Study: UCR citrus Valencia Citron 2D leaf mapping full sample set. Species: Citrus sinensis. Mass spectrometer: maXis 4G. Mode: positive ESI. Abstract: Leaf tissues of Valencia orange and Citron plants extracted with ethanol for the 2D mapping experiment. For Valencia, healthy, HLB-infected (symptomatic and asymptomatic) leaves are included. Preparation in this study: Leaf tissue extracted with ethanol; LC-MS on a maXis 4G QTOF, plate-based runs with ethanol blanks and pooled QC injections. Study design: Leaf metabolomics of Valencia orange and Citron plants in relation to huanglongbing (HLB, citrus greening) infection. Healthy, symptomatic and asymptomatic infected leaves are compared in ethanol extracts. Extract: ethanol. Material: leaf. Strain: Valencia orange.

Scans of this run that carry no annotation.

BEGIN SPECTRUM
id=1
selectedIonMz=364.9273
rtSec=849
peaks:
193.086 (98);
195.978 (143);
215.999 (197);
221.047 (108);
229.044 (79);
237.984 (241);
242.064 (93);
281.887 (93);
305.109 (98);
309.953 (54);
341.946 (84);
347.769 (118);
357.236 (54);
364.930 (999)
END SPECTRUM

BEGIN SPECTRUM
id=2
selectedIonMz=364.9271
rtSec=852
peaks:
107.967 (85);
123.043 (69);
193.078 (96);
215.995 (173);
234.033 (81);
237.955 (81);
237.982 (111);
243.997 (88);
269.905 (81);
295.934 (119);
303.923 (100);
318.976 (85);
322.976 (77);
325.019 (81);
345.129 (77);
349.062 (85);
361.152 (73);
362.701 (108);
363.069 (85);
363.145 (81);
363.192 (77);
364.927 (999)
END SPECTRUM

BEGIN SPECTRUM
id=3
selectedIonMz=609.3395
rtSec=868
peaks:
87.971 (49);
175.013 (49);
195.971 (56);
237.985 (52);
239.086 (83);
268.993 (43);
281.048 (58);
301.073 (49);
356.086 (56);
366.062 (52);
386.883 (45);
386.924 (47);
400.996 (119);
435.300 (43);
443.151 (72);
476.934 (56);
501.845 (45);
520.374 (72);
566.062 (58);
574.811 (60);
606.594 (43);
609.340 (999)
END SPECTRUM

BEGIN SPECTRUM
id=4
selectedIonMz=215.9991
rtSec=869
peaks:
80.948 (148);
87.978 (279);
88.101 (67);
105.123 (124);
134.957 (60);
150.979 (92);
158.975 (74);
160.971 (42);
173.958 (78);
173.989 (999);
174.981 (56);
193.005 (81);
195.003 (64);
195.970 (56);
198.872 (131);
199.005 (74);
201.115 (64);
213.143 (60);
215.998 (247)
END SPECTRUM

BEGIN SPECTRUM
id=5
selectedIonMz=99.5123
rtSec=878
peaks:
74.942 (187);
87.003 (373);
88.004 (999);
97.010 (831);
97.995 (307)
END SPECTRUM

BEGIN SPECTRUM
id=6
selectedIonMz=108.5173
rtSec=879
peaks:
80.939 (96);
87.006 (402);
89.007 (100);
96.009 (375);
98.013 (999);
98.949 (126);
99.946 (64);
100.945 (55);
105.013 (43);
106.016 (41)
END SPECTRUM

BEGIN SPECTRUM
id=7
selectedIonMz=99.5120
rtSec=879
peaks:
78.998 (419);
87.003 (95);
88.004 (697);
88.987 (117);
90.946 (168);
97.009 (999);
98.008 (470)
END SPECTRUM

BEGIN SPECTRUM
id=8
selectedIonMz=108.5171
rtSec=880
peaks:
76.999 (49);
77.999 (88);
81.939 (33);
82.925 (53);
82.995 (34);
86.005 (150);
87.004 (999);
90.947 (56);
95.011 (108);
95.989 (30);
96.009 (528);
97.010 (68);
98.013 (668);
98.946 (67);
99.010 (77);
105.017 (36);
106.016 (42)
END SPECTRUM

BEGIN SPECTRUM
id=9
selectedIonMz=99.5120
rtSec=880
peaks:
87.005 (804);
88.006 (331);
89.004 (156);
90.949 (116);
96.009 (447);
96.930 (51);
97.009 (999);
97.043 (62);
98.007 (96)
END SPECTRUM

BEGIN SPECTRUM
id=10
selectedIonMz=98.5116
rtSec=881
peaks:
78.000 (151);
78.999 (45);
83.991 (37);
87.003 (999);
88.004 (279);
95.011 (55);
96.009 (503);
97.008 (292)
END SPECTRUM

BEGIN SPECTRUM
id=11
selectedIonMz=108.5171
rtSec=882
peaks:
76.999 (113);
77.999 (104);
80.940 (72);
86.002 (87);
87.004 (999);
95.012 (107);
96.009 (722);
96.928 (31);
97.952 (32);
98.014 (134);
98.945 (33);
99.946 (107)
END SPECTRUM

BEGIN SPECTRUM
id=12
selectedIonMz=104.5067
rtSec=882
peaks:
82.996 (361);
87.003 (173);
91.999 (579);
93.000 (999);
97.002 (173);
101.006 (455)
END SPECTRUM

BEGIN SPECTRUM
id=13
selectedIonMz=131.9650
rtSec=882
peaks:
103.947 (33);
107.941 (47);
121.966 (999);
123.964 (62);
131.961 (190)
END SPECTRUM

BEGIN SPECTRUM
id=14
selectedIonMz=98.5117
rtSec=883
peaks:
77.997 (47);
78.999 (48);
80.940 (43);
86.006 (40);
86.894 (50);
87.003 (999);
95.015 (58);
95.984 (42);
96.010 (343)
END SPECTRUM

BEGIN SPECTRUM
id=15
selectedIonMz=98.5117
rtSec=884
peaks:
77.999 (63);
78.999 (53);
86.005 (97);
87.004 (999);
87.035 (76);
88.002 (51);
95.009 (100);
96.009 (665);
97.010 (207)
END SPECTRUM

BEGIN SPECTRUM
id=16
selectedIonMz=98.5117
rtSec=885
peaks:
77.998 (36);
80.938 (36);
82.991 (47);
86.008 (81);
87.004 (999);
87.041 (38);
88.005 (36);
90.004 (51);
90.946 (68);
95.016 (39);
96.010 (514);
97.008 (90)
END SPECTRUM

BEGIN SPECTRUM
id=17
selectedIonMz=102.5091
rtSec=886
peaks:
78.969 (67);
79.017 (999);
88.023 (964);
90.999 (341);
92.000 (121);
97.029 (307);
99.005 (47);
100.032 (62)
END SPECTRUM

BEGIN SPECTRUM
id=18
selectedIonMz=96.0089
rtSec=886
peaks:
83.994 (99);
92.999 (999);
93.996 (69);
94.011 (158)
END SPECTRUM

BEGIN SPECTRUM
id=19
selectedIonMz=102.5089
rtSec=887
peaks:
79.018 (378);
80.030 (51);
80.059 (32);
86.999 (32);
88.023 (999);
91.000 (37);
91.997 (54);
97.028 (288);
98.953 (32);
99.004 (58);
100.007 (66);
100.031 (58)
END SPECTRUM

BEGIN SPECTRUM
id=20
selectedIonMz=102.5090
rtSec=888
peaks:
79.019 (667);
84.958 (63);
87.005 (101);
88.022 (999);
90.019 (192);
90.998 (94);
91.999 (175);
97.028 (409);
100.006 (84);
100.997 (91)
END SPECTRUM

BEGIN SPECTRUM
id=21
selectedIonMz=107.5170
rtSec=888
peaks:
86.005 (254);
88.935 (457);
97.021 (559);
97.953 (999);
98.950 (406)
END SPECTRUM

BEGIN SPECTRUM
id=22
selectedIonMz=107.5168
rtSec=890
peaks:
86.006 (999);
87.003 (92);
95.010 (293)
END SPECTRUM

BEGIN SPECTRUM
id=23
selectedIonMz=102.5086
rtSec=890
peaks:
79.017 (386);
87.897 (49);
88.024 (999);
89.019 (93);
90.009 (102);
90.944 (58);
90.999 (136);
97.027 (482);
99.007 (81);
100.030 (102)
END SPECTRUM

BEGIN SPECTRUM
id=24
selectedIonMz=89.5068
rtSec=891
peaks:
77.999 (86);
86.006 (96);
87.004 (999);
88.005 (31)
END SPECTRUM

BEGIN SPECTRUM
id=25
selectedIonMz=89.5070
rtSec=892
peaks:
77.999 (86);
86.005 (44);
87.004 (999)
END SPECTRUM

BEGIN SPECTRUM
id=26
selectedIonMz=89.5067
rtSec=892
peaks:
77.998 (75);
86.007 (61);
87.004 (999)
END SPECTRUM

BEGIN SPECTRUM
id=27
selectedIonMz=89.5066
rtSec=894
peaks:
77.999 (89);
86.007 (74);
87.004 (999)
END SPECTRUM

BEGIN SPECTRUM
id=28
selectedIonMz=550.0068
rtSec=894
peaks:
115.958 (104);
133.970 (141);
236.951 (47);
247.931 (81);
256.878 (56);
258.970 (45);
301.815 (59);
345.250 (50);
347.816 (56);
433.948 (81);
438.819 (50);
454.298 (53);
491.116 (47);
518.958 (50);
526.499 (101);
526.993 (999);
527.090 (65);
527.493 (105);
527.996 (59);
529.012 (65);
530.708 (45);
539.002 (87)
END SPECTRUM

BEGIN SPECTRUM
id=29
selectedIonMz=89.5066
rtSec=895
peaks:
77.999 (125);
86.006 (50);
87.004 (999)
END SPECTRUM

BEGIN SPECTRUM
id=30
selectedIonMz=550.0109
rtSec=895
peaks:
90.947 (158);
115.958 (302);
133.968 (255);
166.940 (82);
202.962 (144);
247.938 (76);
337.808 (76);
339.933 (79);
345.916 (85);
379.789 (76);
433.933 (76);
453.960 (103);
484.568 (103);
496.468 (76);
500.728 (76);
519.018 (188);
526.002 (105);
526.996 (999);
527.508 (255);
528.991 (126);
538.484 (108);
546.981 (85)
END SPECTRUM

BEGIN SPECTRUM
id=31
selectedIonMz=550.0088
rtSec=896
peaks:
115.958 (230);
131.973 (75);
133.965 (107);
151.981 (73);
167.940 (66);
229.929 (73);
247.926 (103);
249.926 (75);
250.911 (85);
323.721 (85);
433.384 (75);
471.484 (83);
487.728 (73);
489.793 (73);
503.782 (62);
516.458 (70);
525.987 (179);
526.991 (999);
527.498 (391);
527.989 (81);
529.014 (64);
538.997 (87)
END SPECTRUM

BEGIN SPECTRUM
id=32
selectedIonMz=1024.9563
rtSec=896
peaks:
138.951 (45);
327.879 (41);
470.957 (45);
541.870 (45);
566.946 (41);
582.970 (41);
642.004 (40);
663.903 (51);
677.975 (85);
698.994 (40);
749.966 (40);
789.982 (71);
861.999 (57);
889.936 (48);
891.931 (58);
1001.943 (999);
1002.951 (238);
1003.942 (569);
1004.943 (81);
1011.942 (86);
1012.944 (69);
1024.963 (522)
END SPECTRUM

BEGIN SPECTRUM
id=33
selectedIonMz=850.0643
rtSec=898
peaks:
245.934 (71);
248.915 (74);
254.948 (77);
299.927 (120);
317.945 (68);
319.933 (60);
359.953 (74);
397.048 (54);
447.960 (54);
501.950 (63);
503.944 (60);
543.956 (57);
554.641 (57);
568.010 (106);
583.973 (63);
655.965 (54);
675.982 (240);
693.987 (100);
789.002 (60);
807.928 (60);
807.999 (999);
829.489 (66)
END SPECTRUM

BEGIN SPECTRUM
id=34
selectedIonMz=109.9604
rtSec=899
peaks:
77.998 (107);
81.939 (38);
86.004 (55);
87.004 (999);
88.004 (32);
95.011 (42);
96.009 (440);
99.948 (187)
END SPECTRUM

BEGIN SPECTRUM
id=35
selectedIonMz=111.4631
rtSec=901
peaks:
77.999 (64);
87.005 (999);
88.006 (42);
90.948 (127);
96.009 (290);
99.013 (79);
99.950 (56);
100.940 (35)
END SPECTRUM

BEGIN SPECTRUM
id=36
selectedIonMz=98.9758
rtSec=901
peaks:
77.002 (62);
77.998 (122);
82.996 (68);
85.992 (49);
86.005 (41);
86.941 (34);
87.005 (999);
90.948 (269);
95.012 (45);
96.010 (188);
97.010 (47)
END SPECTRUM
